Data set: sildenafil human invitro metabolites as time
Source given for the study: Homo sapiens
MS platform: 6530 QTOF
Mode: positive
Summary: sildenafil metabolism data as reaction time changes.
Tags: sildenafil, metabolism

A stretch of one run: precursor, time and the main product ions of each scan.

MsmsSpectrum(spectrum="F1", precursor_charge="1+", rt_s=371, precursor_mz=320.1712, masses=[100.0439, 125.0590, 152.9082, 182.9137, 183.9112, 201.9182, 202.9130, 214.8560, 220.9123, 256.8803], heights=[14, 38, 17, 25, 16, 16, 100, 23, 19, 16])

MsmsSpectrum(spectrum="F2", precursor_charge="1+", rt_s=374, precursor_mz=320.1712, masses=[100.9881, 112.9150, 113.0214, 122.9503, 152.9015, 182.0167, 182.9075, 184.8911, 202.9125, 220.9103], heights=[32, 43, 29, 61, 37, 48, 41, 29, 100, 57])

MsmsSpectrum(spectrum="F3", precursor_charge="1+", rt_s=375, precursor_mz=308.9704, masses=[150.9065, 152.8997, 168.8988, 184.8990, 191.0118, 202.9076, 214.8566, 216.9254, 220.9206, 258.9186], heights=[12, 13, 15, 17, 7, 100, 28, 6, 29, 11])

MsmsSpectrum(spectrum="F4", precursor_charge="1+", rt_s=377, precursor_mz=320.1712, masses=[136.9319, 140.9529, 180.9926, 184.9062, 201.9150, 202.9078, 216.8338, 218.9047, 220.9182, 256.8269], heights=[32, 14, 14, 53, 35, 100, 24, 29, 12, 36])

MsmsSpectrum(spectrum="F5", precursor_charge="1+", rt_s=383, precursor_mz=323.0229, masses=[112.0535, 116.9715, 117.0530, 140.9480, 152.9033, 174.8717, 184.8999, 202.9086, 203.0650, 220.9166], heights=[100, 19, 60, 18, 75, 84, 26, 88, 22, 98])

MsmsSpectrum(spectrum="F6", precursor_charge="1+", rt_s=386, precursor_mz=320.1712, masses=[105.9502, 125.0541, 140.9532, 172.9423, 185.1339, 190.9258, 201.1173, 202.9068, 214.8612, 220.9224], heights=[47, 29, 13, 13, 12, 25, 14, 100, 28, 66])

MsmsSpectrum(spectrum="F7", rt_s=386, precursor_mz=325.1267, masses=[120.0725, 136.9201, 174.8763, 184.8991, 202.9102, 204.9087, 204.9608, 214.8598, 220.9200, 232.8596], heights=[13, 24, 10, 8, 100, 10, 6, 14, 27, 7])

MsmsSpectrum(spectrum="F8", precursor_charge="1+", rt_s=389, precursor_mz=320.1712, masses=[114.0278, 118.9207, 122.9428, 128.8689, 135.0763, 184.9040, 200.9167, 202.9073, 220.9162, 282.8756], heights=[10, 15, 13, 20, 12, 19, 13, 100, 15, 7])

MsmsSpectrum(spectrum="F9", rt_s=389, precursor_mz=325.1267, masses=[109.0265, 143.0845, 160.9117, 172.9313, 181.9313, 200.9234, 202.9095, 214.8572, 220.9057, 228.9104], heights=[17, 17, 12, 21, 13, 29, 100, 29, 32, 25])

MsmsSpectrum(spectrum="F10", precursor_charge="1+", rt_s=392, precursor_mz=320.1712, masses=[101.0459, 116.9325, 125.0620, 136.9342, 140.9530, 171.0582, 184.8989, 186.9220, 189.8589, 202.9040], heights=[18, 9, 9, 14, 11, 20, 9, 10, 9, 100])

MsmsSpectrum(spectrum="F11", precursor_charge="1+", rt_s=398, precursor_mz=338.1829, masses=[134.8843, 140.9496, 182.9190, 202.9084, 204.9186, 214.8589, 215.8591, 220.9171, 232.8671, 261.8965], heights=[15, 14, 12, 100, 12, 39, 12, 54, 18, 12])

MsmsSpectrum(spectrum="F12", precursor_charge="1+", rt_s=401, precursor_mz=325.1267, masses=[165.9115, 171.8555, 181.0302, 186.9193, 202.9084, 214.1149, 214.1486, 220.8736, 220.9036, 222.9311], heights=[100, 92, 29, 27, 87, 34, 23, 23, 40, 23])

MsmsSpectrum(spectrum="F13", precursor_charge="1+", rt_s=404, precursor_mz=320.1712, masses=[125.0633, 128.9411, 130.9288, 132.8755, 140.9211, 172.9319, 184.8934, 200.9250, 202.9064, 260.8567], heights=[45, 35, 20, 41, 39, 38, 18, 28, 100, 34])

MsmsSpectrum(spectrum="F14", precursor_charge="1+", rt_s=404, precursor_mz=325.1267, masses=[105.0343, 154.8877, 171.8568, 186.9009, 195.0763, 202.9116, 212.8536, 220.9155, 244.8830, 264.8715], heights=[100, 45, 21, 27, 36, 79, 22, 44, 13, 16])

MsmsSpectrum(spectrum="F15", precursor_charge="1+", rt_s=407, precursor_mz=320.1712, masses=[100.0457, 110.9996, 152.9058, 168.9096, 173.9729, 184.8986, 185.9912, 202.9127, 220.9171, 284.8394], heights=[28, 28, 36, 77, 37, 45, 42, 100, 52, 31])

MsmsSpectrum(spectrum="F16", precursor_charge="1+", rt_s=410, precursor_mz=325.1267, masses=[118.9181, 135.8803, 137.0548, 150.1220, 150.1757, 194.8843, 202.9094, 204.1409, 220.9203, 227.8726], heights=[12, 22, 43, 100, 12, 25, 78, 19, 24, 44])

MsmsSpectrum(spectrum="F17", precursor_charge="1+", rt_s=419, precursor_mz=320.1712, masses=[100.0464, 159.0264, 159.9055, 175.9133, 182.8610, 182.9072, 184.9008, 202.9079, 214.8429, 220.9142], heights=[9, 10, 13, 32, 11, 29, 100, 80, 50, 22])

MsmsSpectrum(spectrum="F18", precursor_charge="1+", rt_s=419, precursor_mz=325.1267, masses=[122.9387, 128.8695, 140.0688, 150.9158, 152.9023, 200.8848, 200.9166, 202.9091, 214.8489, 220.9180], heights=[17, 38, 28, 26, 33, 24, 19, 100, 23, 64])

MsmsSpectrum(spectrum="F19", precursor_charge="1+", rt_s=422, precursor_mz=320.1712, masses=[140.9451, 149.1034, 172.8779, 172.9206, 173.1163, 179.9833, 184.8910, 202.9079, 214.8648, 220.9163], heights=[14, 12, 16, 5, 20, 12, 24, 100, 5, 29])

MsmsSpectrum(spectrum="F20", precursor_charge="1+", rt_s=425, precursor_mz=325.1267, masses=[134.8930, 150.9803, 151.9819, 173.1163, 185.8780, 202.9095, 203.1567, 213.8372, 220.9167, 270.8139], heights=[85, 43, 41, 47, 26, 90, 24, 35, 100, 50])

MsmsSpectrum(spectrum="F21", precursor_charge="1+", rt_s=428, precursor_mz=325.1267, masses=[122.9421, 140.9155, 152.9066, 162.8936, 169.0363, 176.8978, 202.0745, 202.9101, 220.9161, 256.8310], heights=[29, 42, 29, 22, 17, 12, 24, 100, 40, 12])

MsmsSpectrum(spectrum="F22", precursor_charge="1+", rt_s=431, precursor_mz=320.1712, masses=[136.9444, 154.8969, 184.9008, 200.9217, 201.8674, 202.9067, 244.8695], heights=[4, 13, 17, 17, 4, 100, 5])

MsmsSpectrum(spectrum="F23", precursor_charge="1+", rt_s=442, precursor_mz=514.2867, masses=[100.0481, 104.8913, 127.0700, 143.0687, 182.2032, 187.0726, 336.8464, 345.9318, 383.2711, 391.7921], heights=[100, 13, 36, 17, 23, 67, 32, 13, 11, 26])

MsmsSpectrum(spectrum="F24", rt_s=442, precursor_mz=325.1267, masses=[110.0697, 147.0567, 155.8888, 163.9069, 176.8864, 184.8951, 186.8996, 202.9102, 213.8656, 220.9185], heights=[31, 25, 15, 40, 21, 21, 17, 100, 19, 37])

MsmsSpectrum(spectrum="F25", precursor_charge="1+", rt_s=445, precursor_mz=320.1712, masses=[102.0268, 151.8971, 159.9002, 184.8900, 186.9118, 201.8871, 202.9093, 220.9150, 221.9492, 262.9221], heights=[28, 17, 17, 17, 16, 20, 100, 24, 18, 16])

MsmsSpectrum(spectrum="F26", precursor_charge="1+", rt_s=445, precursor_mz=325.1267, masses=[122.9376, 146.1689, 158.8815, 162.9044, 202.9071, 204.9113, 220.9168, 244.8762, 262.8969, 280.8507], heights=[15, 17, 15, 44, 100, 38, 51, 35, 21, 48])

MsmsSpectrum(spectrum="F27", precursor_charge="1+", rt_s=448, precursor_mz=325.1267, masses=[134.0661, 140.9460, 170.1204, 176.8914, 180.0576, 186.9140, 202.9082, 214.8556, 220.9147, 221.1467], heights=[17, 13, 9, 10, 20, 21, 42, 46, 100, 15])

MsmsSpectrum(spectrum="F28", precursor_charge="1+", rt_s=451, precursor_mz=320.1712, masses=[101.0452, 104.9712, 112.0838, 122.9336, 125.0578, 150.9105, 184.9089, 202.9095, 220.9149, 224.8663], heights=[29, 23, 15, 18, 53, 26, 20, 100, 28, 19])

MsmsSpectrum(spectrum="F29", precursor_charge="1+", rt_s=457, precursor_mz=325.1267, masses=[108.0561, 120.8839, 138.0530, 140.9521, 166.9513, 184.9012, 202.9066, 216.9252, 220.9115, 273.8195], heights=[22, 33, 20, 28, 33, 39, 100, 19, 17, 41])

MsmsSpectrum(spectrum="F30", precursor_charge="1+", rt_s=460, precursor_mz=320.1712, masses=[122.9439, 125.0617, 140.9584, 180.9562, 182.9065, 184.8941, 195.0908, 201.9153, 202.9069, 217.0493], heights=[100, 60, 54, 47, 40, 41, 34, 29, 63, 73])

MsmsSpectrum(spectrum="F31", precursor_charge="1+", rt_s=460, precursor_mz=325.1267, masses=[116.9740, 122.9361, 140.9124, 184.8950, 202.9078, 214.8555, 220.9193, 222.9139, 232.8637, 244.8724], heights=[56, 32, 20, 36, 100, 14, 41, 41, 26, 30])

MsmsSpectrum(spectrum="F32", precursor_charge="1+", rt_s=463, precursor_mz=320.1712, masses=[100.0443, 140.9451, 142.0601, 145.0133, 159.8948, 184.8969, 197.8526, 202.9078, 204.9152, 316.7851], heights=[20, 21, 15, 29, 22, 25, 30, 100, 38, 12])

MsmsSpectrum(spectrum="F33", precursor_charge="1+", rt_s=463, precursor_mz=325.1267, masses=[175.8700, 184.8974, 189.9077, 202.9154, 207.0081, 214.8542, 230.8778, 231.8595, 232.8633, 280.8690], heights=[43, 21, 15, 100, 31, 33, 13, 27, 18, 14])

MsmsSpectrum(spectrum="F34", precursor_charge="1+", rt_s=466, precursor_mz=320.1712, masses=[100.0483, 100.9897, 133.0640, 158.8966, 162.8229, 184.9027, 193.8292, 202.9041, 220.9118, 229.0499], heights=[23, 100, 15, 16, 14, 30, 15, 35, 21, 32])

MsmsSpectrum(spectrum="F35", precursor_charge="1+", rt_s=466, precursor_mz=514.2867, masses=[100.0462, 117.0543, 124.0825, 242.0197, 253.8743, 267.7993, 309.2100, 359.3918, 487.0809, 497.1958], heights=[100, 55, 8, 7, 8, 31, 16, 15, 7, 8])

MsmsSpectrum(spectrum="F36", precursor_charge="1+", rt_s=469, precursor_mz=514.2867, masses=[100.0463, 117.0535, 129.1092, 143.1102, 149.8933, 152.0893, 175.7909, 276.8234, 360.9562, 371.1418], heights=[100, 24, 17, 17, 7, 8, 9, 16, 8, 7])

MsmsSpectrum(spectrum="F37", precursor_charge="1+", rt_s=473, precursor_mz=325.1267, masses=[105.0327, 131.9971, 161.0155, 184.9060, 202.9035, 213.8660, 220.9137, 222.1230, 262.8975, 264.8852], heights=[44, 20, 45, 13, 100, 17, 24, 34, 13, 26])

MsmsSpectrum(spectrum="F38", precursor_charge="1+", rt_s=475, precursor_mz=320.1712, masses=[100.0430, 104.9899, 126.0608, 129.9047, 136.9388, 140.9448, 184.8980, 202.9085, 220.9151, 232.8681], heights=[13, 30, 25, 14, 15, 17, 37, 100, 34, 10])

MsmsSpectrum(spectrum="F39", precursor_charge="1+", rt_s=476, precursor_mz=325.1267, masses=[136.9248, 150.9162, 152.9020, 176.9550, 180.9254, 200.9200, 202.9112, 220.9122, 222.9130, 233.0027], heights=[69, 30, 81, 52, 25, 30, 100, 39, 24, 28])

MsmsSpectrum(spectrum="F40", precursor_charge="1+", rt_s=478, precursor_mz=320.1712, masses=[118.0633, 125.0545, 140.9525, 156.8634, 165.0678, 168.9029, 200.9252, 202.9068, 215.8646, 274.8418], heights=[27, 30, 34, 26, 24, 25, 29, 100, 33, 28])

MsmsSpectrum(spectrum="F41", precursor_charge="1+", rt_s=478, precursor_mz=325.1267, masses=[128.9409, 136.9289, 150.9118, 198.8698, 202.9096, 204.1733, 214.8475, 220.9133, 221.1691, 226.8937], heights=[38, 17, 15, 31, 100, 28, 20, 69, 40, 16])

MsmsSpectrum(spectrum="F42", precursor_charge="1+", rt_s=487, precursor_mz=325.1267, masses=[149.9169, 178.9461, 184.8980, 187.8661, 202.9099, 214.8622, 220.9165, 234.9117, 249.8632, 262.8342], heights=[53, 23, 41, 100, 55, 43, 93, 47, 51, 61])

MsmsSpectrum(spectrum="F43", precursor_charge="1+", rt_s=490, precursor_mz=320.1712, masses=[100.0440, 104.9373, 105.0733, 125.0544, 128.9092, 182.8795, 184.9271, 188.9053, 202.9088, 220.9110], heights=[43, 35, 48, 40, 34, 44, 35, 35, 100, 39])

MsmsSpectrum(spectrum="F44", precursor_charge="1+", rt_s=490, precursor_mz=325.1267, masses=[121.9830, 126.8718, 128.8714, 132.9261, 141.0606, 154.8728, 160.9049, 202.9077, 220.9122, 236.0390], heights=[9, 18, 16, 15, 13, 16, 13, 100, 39, 7])

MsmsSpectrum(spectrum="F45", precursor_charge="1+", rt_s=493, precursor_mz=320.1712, masses=[100.9885, 122.9378, 140.9521, 162.8978, 175.1149, 202.9103, 204.8999, 218.8788, 220.9202, 221.9233], heights=[21, 23, 13, 19, 17, 100, 28, 25, 15, 14])

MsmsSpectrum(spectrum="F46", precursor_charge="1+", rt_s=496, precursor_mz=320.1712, masses=[100.0459, 129.8680, 140.9446, 142.9442, 144.9575, 182.9036, 183.0832, 202.9100, 222.8590, 256.8241], heights=[36, 15, 17, 13, 9, 31, 7, 100, 10, 7])

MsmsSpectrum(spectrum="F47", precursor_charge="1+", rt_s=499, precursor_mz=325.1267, masses=[109.0299, 112.9639, 144.9235, 158.0422, 180.8927, 202.9056, 204.9011, 219.1018, 220.9211, 232.8633], heights=[18, 26, 16, 32, 43, 100, 22, 15, 80, 32])

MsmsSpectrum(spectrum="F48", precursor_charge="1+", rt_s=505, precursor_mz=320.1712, masses=[125.0616, 143.8834, 154.9138, 182.9105, 183.9039, 184.9049, 202.9094, 220.9147, 244.8715, 272.8508], heights=[15, 9, 9, 8, 30, 8, 100, 11, 13, 8])

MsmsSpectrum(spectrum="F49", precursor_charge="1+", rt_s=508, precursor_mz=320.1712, masses=[100.0462, 118.9206, 133.9158, 146.9592, 148.9123, 162.9744, 184.9003, 200.9170, 202.9018, 217.9588], heights=[82, 33, 61, 40, 26, 35, 41, 52, 100, 50])

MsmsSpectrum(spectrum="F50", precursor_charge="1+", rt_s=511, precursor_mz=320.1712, masses=[100.0464, 101.0571, 122.9418, 159.8929, 182.9100, 183.9043, 184.8993, 186.9130, 202.9096, 220.9162], heights=[19, 19, 31, 34, 25, 24, 28, 88, 100, 36])

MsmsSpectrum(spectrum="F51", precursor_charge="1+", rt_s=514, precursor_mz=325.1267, masses=[102.9772, 115.0515, 134.8918, 147.0252, 174.8729, 176.9025, 184.8943, 202.9054, 238.8875, 264.8843], heights=[46, 43, 23, 33, 57, 27, 30, 100, 20, 39])

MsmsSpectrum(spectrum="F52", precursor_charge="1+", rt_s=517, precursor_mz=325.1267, masses=[113.0242, 148.9180, 168.9416, 169.0110, 174.8774, 188.0551, 192.0750, 220.9144, 222.9202, 234.8656], heights=[9, 14, 25, 20, 27, 18, 22, 100, 12, 28])

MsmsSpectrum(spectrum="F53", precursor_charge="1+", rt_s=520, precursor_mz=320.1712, masses=[112.9678, 122.0609, 149.8336, 166.0784, 196.8742, 200.9284, 202.9075, 214.8522, 220.9150, 242.8278], heights=[16, 22, 37, 18, 24, 17, 100, 16, 17, 16])

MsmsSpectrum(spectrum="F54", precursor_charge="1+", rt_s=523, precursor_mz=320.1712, masses=[100.0496, 125.0563, 143.0400, 152.9039, 157.8659, 159.8891, 182.9133, 198.8926, 202.9123, 204.0605], heights=[37, 42, 28, 13, 23, 24, 16, 13, 100, 15])

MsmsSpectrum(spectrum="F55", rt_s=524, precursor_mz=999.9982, masses=[136.0796, 571.4829, 637.4258, 772.5630, 789.6517, 861.5756, 865.4713, 875.6866, 953.6974, 980.5583], heights=[20, 12, 10, 11, 100, 19, 12, 14, 15, 12])

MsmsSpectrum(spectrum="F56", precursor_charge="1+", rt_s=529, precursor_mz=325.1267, masses=[164.0564, 164.9141, 188.9309, 190.0924, 202.8981, 209.0105, 214.8546, 220.9157, 222.9190, 297.0959], heights=[37, 28, 29, 41, 100, 73, 35, 45, 31, 58])

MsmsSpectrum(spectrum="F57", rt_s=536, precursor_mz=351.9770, masses=[120.9452, 152.9001, 197.8454, 202.9102, 202.9318, 214.8583, 215.8780, 220.9100, 232.8620, 264.8763], heights=[13, 48, 15, 8, 6, 100, 5, 38, 34, 28])

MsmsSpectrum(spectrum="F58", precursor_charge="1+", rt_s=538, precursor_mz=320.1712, masses=[100.0476, 102.0590, 110.0607, 125.0530, 159.8943, 180.9048, 180.9325, 189.8247, 200.9105, 202.8977], heights=[100, 18, 17, 25, 15, 16, 9, 10, 10, 34])

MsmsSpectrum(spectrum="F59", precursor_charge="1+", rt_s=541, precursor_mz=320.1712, masses=[100.0480, 125.0598, 126.0669, 135.0717, 155.1075, 172.8959, 179.0788, 202.9102, 256.8293, 263.7961], heights=[52, 16, 29, 17, 10, 17, 48, 100, 26, 10])

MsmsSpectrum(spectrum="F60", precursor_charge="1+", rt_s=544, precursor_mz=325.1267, masses=[100.0480, 130.9244, 135.0562, 136.9196, 145.1022, 152.9018, 169.8629, 180.8947, 202.9041, 220.9317], heights=[23, 21, 19, 24, 65, 54, 20, 16, 100, 17])

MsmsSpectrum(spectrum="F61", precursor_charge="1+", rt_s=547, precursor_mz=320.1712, masses=[100.0460, 103.9595, 125.0564, 125.1454, 182.9129, 183.9092, 186.9133, 202.9080, 214.8602, 231.8605], heights=[100, 6, 22, 5, 7, 21, 8, 79, 50, 7])

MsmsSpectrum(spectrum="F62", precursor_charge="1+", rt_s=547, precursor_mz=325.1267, masses=[118.9171, 166.8894, 169.8615, 176.1012, 177.8804, 182.8769, 197.1164, 202.9059, 209.8537, 226.0732], heights=[45, 25, 13, 19, 29, 15, 12, 100, 22, 14])

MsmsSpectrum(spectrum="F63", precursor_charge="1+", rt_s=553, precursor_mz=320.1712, masses=[100.0448, 110.9744, 124.9506, 138.9648, 150.9113, 161.0573, 202.8755, 202.9193, 220.9189, 241.1165], heights=[59, 100, 69, 75, 61, 73, 40, 44, 37, 55])

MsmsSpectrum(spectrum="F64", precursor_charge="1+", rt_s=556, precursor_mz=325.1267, masses=[128.9384, 128.9706, 140.9483, 151.1098, 176.8798, 184.9081, 193.0502, 202.9041, 215.8625, 230.8264], heights=[29, 16, 18, 11, 29, 11, 19, 100, 14, 27])

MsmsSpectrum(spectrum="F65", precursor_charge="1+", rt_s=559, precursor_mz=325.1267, masses=[123.0768, 153.9085, 164.9859, 172.8607, 178.9080, 202.9098, 206.9020, 220.9180, 222.9181, 232.8819], heights=[15, 56, 34, 17, 13, 100, 19, 41, 24, 20])

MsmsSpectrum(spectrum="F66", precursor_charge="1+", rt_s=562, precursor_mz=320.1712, masses=[100.0490, 100.1183, 128.9520, 136.9293, 143.0857, 159.8973, 202.8720, 202.9036, 227.8851, 242.8961], heights=[100, 14, 25, 22, 26, 13, 19, 11, 11, 15])

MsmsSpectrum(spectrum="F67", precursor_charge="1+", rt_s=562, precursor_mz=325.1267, masses=[105.0633, 106.9673, 125.0888, 160.8872, 180.8951, 184.8988, 200.0897, 202.9073, 220.9337, 232.8720], heights=[100, 30, 22, 39, 51, 37, 26, 84, 14, 57])

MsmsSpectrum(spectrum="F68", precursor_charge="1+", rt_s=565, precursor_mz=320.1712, masses=[100.0468, 101.0488, 106.9446, 118.9200, 126.0593, 143.0132, 183.9038, 186.9155, 202.9052, 202.9530], heights=[94, 28, 31, 24, 38, 16, 18, 18, 100, 15])

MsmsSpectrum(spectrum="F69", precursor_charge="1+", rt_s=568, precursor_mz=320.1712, masses=[100.0467, 101.0815, 145.9173, 159.8895, 162.8719, 162.8974, 184.8990, 202.9046, 220.9190, 273.0130], heights=[100, 26, 34, 29, 59, 64, 29, 56, 94, 26])

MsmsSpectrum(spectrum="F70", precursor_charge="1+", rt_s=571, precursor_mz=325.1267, masses=[129.1039, 157.8757, 164.9116, 169.1024, 181.8627, 192.8539, 202.9098, 204.9113, 254.8325, 263.8766], heights=[27, 21, 27, 24, 30, 34, 100, 48, 30, 50])

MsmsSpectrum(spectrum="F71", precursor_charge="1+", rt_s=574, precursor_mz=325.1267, masses=[104.0652, 105.0277, 116.9211, 178.9110, 184.8981, 202.9089, 214.8515, 220.9222, 258.1532, 284.8893], heights=[37, 36, 38, 66, 100, 83, 35, 49, 57, 40])

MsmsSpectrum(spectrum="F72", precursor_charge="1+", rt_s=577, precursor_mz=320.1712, masses=[100.0442, 120.9577, 140.9176, 165.9068, 182.9041, 200.9297, 202.9122, 216.8524, 220.9237, 231.8637], heights=[100, 50, 46, 27, 40, 42, 47, 25, 37, 37])

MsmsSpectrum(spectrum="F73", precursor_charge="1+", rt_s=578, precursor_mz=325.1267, masses=[103.9588, 123.0899, 136.0463, 152.9061, 183.8913, 184.8932, 202.9042, 205.0812, 214.8515, 220.9184], heights=[14, 19, 24, 16, 17, 22, 100, 21, 46, 23])

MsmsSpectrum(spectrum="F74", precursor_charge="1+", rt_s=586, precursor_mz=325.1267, masses=[100.0468, 120.9549, 140.9111, 150.9124, 202.9062, 224.1048, 227.8620, 228.9077, 262.8799, 281.3214], heights=[100, 49, 15, 54, 68, 13, 39, 28, 19, 21])

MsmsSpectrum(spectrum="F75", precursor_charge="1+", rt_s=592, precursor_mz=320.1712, masses=[100.0501, 101.9476, 116.9332, 125.0618, 134.8941, 184.9100, 214.8800, 215.8667, 242.8903, 242.9169], heights=[100, 21, 43, 28, 33, 14, 35, 24, 22, 19])

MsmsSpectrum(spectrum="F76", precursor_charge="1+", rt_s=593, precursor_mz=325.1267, masses=[110.0937, 120.8850, 128.8703, 164.8872, 184.8958, 202.9073, 204.9151, 220.8732, 220.9147, 246.8672], heights=[27, 30, 11, 38, 16, 100, 11, 15, 34, 14])

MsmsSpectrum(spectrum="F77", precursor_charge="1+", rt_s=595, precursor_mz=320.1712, masses=[100.0479, 128.0621, 131.0807, 140.9485, 143.0619, 152.8990, 160.9142, 168.9190, 171.0573, 202.9121], heights=[100, 24, 28, 30, 28, 18, 22, 19, 42, 90])

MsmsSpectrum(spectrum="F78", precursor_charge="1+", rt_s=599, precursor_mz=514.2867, masses=[100.0472, 100.1118, 109.0628, 136.0756, 178.1399, 222.0620, 276.8240, 315.1673, 356.7927, 357.7094], heights=[100, 17, 19, 47, 68, 49, 26, 17, 18, 23])

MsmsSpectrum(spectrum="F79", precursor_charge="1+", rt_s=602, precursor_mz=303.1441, masses=[112.0806, 112.8995, 128.9414, 128.9978, 131.0131, 134.8902, 140.9496, 144.0187, 180.8994, 270.8083], heights=[17, 26, 100, 26, 34, 39, 65, 40, 58, 48])

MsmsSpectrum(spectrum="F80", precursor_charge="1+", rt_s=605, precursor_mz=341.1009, masses=[132.0485, 134.9789, 142.8974, 144.9374, 172.9532, 192.9357, 202.9134, 220.9119, 244.8781, 264.8868], heights=[18, 21, 23, 49, 18, 13, 100, 32, 16, 35])

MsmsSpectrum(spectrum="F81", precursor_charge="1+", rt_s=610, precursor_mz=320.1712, masses=[100.0494, 101.0489, 103.9532, 108.9726, 159.8974, 168.8974, 184.8933, 200.9143, 202.9046, 220.9330], heights=[82, 33, 43, 50, 39, 55, 39, 34, 100, 29])

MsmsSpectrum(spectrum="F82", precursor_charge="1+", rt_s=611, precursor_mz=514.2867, masses=[100.0466, 123.8390, 152.0517, 262.9467, 270.1807, 272.9441, 276.8770, 284.0445, 330.8433], heights=[100, 4, 14, 11, 10, 9, 11, 22, 7])

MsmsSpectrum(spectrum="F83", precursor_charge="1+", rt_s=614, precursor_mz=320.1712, masses=[100.0454, 106.9499, 125.0587, 159.8958, 168.9022, 182.9110, 183.0384, 202.9093, 220.9146, 243.1589], heights=[79, 53, 38, 22, 19, 22, 31, 100, 33, 12])

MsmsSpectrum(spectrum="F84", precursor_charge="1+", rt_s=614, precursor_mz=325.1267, masses=[103.0441, 177.0722, 180.8932, 188.9007, 202.9061, 215.8540, 220.9116, 232.8958, 234.9356, 255.9320], heights=[26, 48, 38, 18, 40, 29, 100, 19, 22, 19])

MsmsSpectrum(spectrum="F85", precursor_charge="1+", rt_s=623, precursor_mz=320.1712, masses=[100.0471, 101.0479, 113.9112, 118.9193, 137.0105, 161.8964, 200.9101, 201.9158, 202.9111, 203.2274], heights=[93, 16, 42, 7, 10, 6, 18, 14, 100, 15])

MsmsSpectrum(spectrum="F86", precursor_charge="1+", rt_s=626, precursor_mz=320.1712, masses=[100.0486, 134.0345, 147.8953, 161.9009, 163.1048, 170.1073, 182.9022, 202.9079, 214.9859, 220.9108], heights=[86, 19, 31, 35, 19, 17, 22, 100, 34, 20])

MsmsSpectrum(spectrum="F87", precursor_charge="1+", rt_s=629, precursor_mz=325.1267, masses=[128.9588, 136.9366, 160.9180, 169.9266, 176.9866, 178.9375, 202.9151, 208.9177, 278.0759, 281.2776], heights=[20, 13, 22, 17, 14, 33, 100, 13, 12, 23])

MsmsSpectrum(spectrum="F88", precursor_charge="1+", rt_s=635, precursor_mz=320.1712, masses=[100.0468, 101.0151, 105.0723, 122.9874, 132.9215, 155.0315, 172.9293, 184.8970, 202.9107, 220.9254], heights=[100, 31, 16, 22, 21, 18, 23, 32, 49, 39])

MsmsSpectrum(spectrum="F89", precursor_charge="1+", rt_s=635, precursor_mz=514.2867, masses=[100.0505, 178.1385, 191.0661, 212.0832, 252.0364, 270.8645, 329.8255, 369.8220, 381.7834, 382.7791], heights=[100, 35, 23, 34, 46, 71, 13, 10, 11, 11])

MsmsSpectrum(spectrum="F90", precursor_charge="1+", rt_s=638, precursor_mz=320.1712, masses=[100.0478, 132.9233, 134.8904, 152.9032, 173.9037, 184.8995, 188.1087, 202.9037, 224.8652, 296.7885], heights=[100, 27, 12, 17, 15, 28, 16, 30, 13, 26])

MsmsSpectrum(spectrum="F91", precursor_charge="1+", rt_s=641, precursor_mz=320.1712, masses=[100.0512, 140.9560, 172.9283, 176.8810, 184.9046, 202.9120, 216.8834, 217.8124, 220.9202, 256.8310], heights=[86, 21, 47, 24, 33, 100, 46, 25, 45, 22])

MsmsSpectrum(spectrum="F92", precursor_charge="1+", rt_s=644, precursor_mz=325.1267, masses=[122.9711, 126.8712, 132.9333, 138.1311, 166.9601, 180.9010, 202.9099, 204.9076, 220.9161, 221.9742], heights=[16, 11, 11, 36, 21, 19, 100, 20, 14, 15])

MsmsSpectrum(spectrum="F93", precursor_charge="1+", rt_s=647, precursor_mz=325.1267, masses=[120.8863, 124.9887, 130.9599, 132.9135, 147.8998, 178.8910, 202.9017, 220.8714, 220.9224, 262.8410], heights=[9, 19, 9, 10, 9, 19, 100, 10, 23, 59])

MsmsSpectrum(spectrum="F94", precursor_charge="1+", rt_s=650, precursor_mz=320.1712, masses=[100.0477, 128.9108, 131.0830, 184.8910, 187.9011, 202.9122, 204.1461, 204.8752, 223.9370, 224.8433], heights=[100, 28, 54, 37, 15, 81, 15, 40, 24, 29])

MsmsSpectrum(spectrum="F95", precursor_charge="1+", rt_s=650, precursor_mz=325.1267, masses=[121.0646, 131.9870, 132.8996, 132.9363, 134.8921, 144.9169, 151.0776, 202.9081, 204.9164, 220.9134], heights=[18, 8, 8, 15, 17, 20, 41, 100, 12, 24])

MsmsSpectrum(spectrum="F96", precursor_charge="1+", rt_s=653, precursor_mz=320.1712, masses=[100.0445, 119.0666, 123.0557, 141.8874, 152.9009, 182.9038, 186.9369, 202.9038, 220.9225, 227.0242], heights=[98, 16, 48, 24, 32, 16, 28, 100, 19, 18])

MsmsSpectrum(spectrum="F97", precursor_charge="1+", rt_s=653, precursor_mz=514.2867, masses=[117.0519, 143.0767, 158.0902, 191.1147, 201.0904, 231.0599, 351.1633, 367.1050, 367.1565, 456.1937], heights=[42, 52, 100, 60, 54, 56, 37, 90, 34, 63])

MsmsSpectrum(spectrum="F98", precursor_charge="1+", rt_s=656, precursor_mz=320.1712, masses=[100.0462, 119.0333, 125.0635, 128.9438, 134.8848, 139.0813, 164.0704, 172.8591, 202.9026, 230.8709], heights=[100, 19, 42, 23, 23, 21, 37, 35, 20, 24])

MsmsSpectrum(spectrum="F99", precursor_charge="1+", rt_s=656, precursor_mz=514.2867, masses=[100.0487, 117.0542, 117.0791, 120.0844, 141.0105, 245.1274, 256.0878, 362.7326, 371.7463, 456.1886], heights=[100, 15, 13, 19, 26, 12, 17, 99, 13, 14])

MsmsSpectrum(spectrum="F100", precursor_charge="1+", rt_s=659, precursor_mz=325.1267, masses=[107.9815, 140.9492, 158.9833, 165.0287, 169.8643, 183.1948, 194.8775, 220.9226, 229.1550, 244.8597], heights=[37, 21, 24, 17, 27, 12, 21, 100, 12, 10])

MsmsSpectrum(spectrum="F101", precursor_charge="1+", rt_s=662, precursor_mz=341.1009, masses=[123.0181, 129.1366, 187.8702, 202.9101, 204.9149, 220.9272, 227.8784, 240.1015, 240.8720, 265.8109], heights=[35, 42, 20, 100, 16, 14, 47, 24, 16, 26])

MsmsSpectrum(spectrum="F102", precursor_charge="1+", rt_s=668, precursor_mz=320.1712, masses=[100.0483, 118.9242, 120.0388, 125.0578, 159.8968, 160.9035, 174.0993, 198.8876, 202.9045, 252.9211], heights=[100, 47, 41, 44, 35, 34, 21, 32, 32, 22])

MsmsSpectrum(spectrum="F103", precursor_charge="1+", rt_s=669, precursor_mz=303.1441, masses=[109.9635, 127.9970, 128.9103, 128.9400, 128.9970, 137.9872, 140.9112, 155.0111, 172.8584, 186.1284], heights=[55, 47, 40, 59, 80, 31, 37, 44, 100, 77])

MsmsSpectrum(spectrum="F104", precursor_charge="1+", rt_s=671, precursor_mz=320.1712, masses=[100.0471, 101.0559, 115.8830, 147.8453, 148.8985, 152.1994, 172.9293, 182.9109, 184.9094, 202.9080], heights=[81, 39, 23, 9, 26, 8, 18, 9, 45, 100])

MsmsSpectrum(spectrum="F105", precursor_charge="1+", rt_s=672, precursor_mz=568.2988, masses=[100.0479, 155.1145, 219.0582, 281.1427, 310.7713, 351.7188, 375.3633, 437.2296, 445.7040, 483.8031], heights=[100, 16, 46, 16, 27, 16, 19, 18, 53, 94])

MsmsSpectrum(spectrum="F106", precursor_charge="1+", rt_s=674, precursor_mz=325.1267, masses=[131.0868, 136.9767, 184.8987, 192.8715, 202.9072, 202.9741, 213.1515, 220.9151, 249.1441, 262.8802], heights=[23, 11, 15, 49, 100, 11, 10, 19, 48, 10])

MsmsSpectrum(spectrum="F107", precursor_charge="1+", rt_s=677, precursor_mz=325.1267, masses=[105.0695, 124.9394, 154.9611, 157.0242, 160.8941, 185.0545, 202.9050, 218.8809, 220.9098, 280.8223], heights=[58, 32, 23, 54, 32, 35, 100, 18, 50, 18])

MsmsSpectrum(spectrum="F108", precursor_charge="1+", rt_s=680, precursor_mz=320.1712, masses=[100.0459, 102.9956, 125.0581, 133.0464, 152.0056, 184.8994, 190.8305, 202.9104, 212.8453, 274.0580], heights=[97, 38, 68, 69, 27, 33, 17, 100, 18, 26])

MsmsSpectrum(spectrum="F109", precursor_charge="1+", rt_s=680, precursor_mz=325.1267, masses=[112.1073, 118.9176, 119.0836, 173.8841, 184.9028, 202.9110, 214.8580, 224.0325, 264.8794, 280.2191], heights=[24, 100, 23, 44, 30, 97, 21, 11, 21, 28])

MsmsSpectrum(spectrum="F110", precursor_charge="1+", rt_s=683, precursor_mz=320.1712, masses=[100.0466, 140.9665, 145.0831, 156.9717, 158.9170, 163.8440, 171.0582, 202.9140, 220.9146, 262.8730], heights=[100, 17, 18, 9, 15, 15, 10, 48, 12, 15])

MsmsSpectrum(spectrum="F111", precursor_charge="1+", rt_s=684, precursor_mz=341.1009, masses=[114.0675, 122.9516, 124.0074, 125.0125, 161.0568, 220.9121, 223.1026, 228.9308, 246.9114, 282.8728], heights=[14, 25, 43, 74, 13, 97, 50, 24, 18, 100])

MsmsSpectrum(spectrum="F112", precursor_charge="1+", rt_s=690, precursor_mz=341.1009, masses=[130.9561, 133.1043, 174.9124, 176.9915, 180.8234, 199.9831, 202.9064, 206.9021, 220.9190, 245.8577], heights=[15, 15, 16, 23, 14, 41, 100, 22, 18, 15])

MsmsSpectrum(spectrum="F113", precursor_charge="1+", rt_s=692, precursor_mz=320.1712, masses=[100.0454, 101.0596, 113.0585, 125.0594, 143.0387, 152.8985, 172.0592, 177.0570, 186.0929, 202.9084], heights=[100, 26, 13, 13, 13, 16, 16, 27, 14, 32])

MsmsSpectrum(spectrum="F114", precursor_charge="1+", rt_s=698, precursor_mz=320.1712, masses=[100.0463, 122.0768, 125.0658, 144.9133, 182.9083, 186.9111, 188.0761, 202.9054, 220.9189, 257.2193], heights=[100, 9, 11, 14, 9, 7, 14, 49, 60, 12])

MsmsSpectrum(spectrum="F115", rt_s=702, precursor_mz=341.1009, masses=[114.9794, 119.0812, 162.8955, 174.8687, 187.8878, 192.1612, 202.9095, 203.8642, 204.9226, 209.8543], heights=[36, 100, 27, 27, 25, 27, 39, 30, 24, 44])

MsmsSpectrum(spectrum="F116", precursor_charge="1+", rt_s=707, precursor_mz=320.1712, masses=[100.0451, 118.9187, 130.0724, 136.9348, 143.0347, 146.9709, 180.8910, 186.9102, 202.9013, 220.9115], heights=[100, 13, 18, 14, 15, 12, 7, 16, 31, 39])

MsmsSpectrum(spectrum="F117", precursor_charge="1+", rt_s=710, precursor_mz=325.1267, masses=[125.0288, 145.0975, 152.9033, 162.9027, 164.8486, 180.8745, 184.8994, 202.9052, 220.9230, 282.1752], heights=[17, 24, 11, 14, 15, 10, 16, 100, 19, 18])

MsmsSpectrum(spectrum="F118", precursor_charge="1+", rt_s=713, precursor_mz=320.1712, masses=[100.0436, 107.0869, 116.8648, 125.0617, 159.9006, 176.9645, 184.8949, 202.9078, 220.9169, 256.8109], heights=[53, 23, 19, 25, 26, 21, 80, 100, 25, 19])
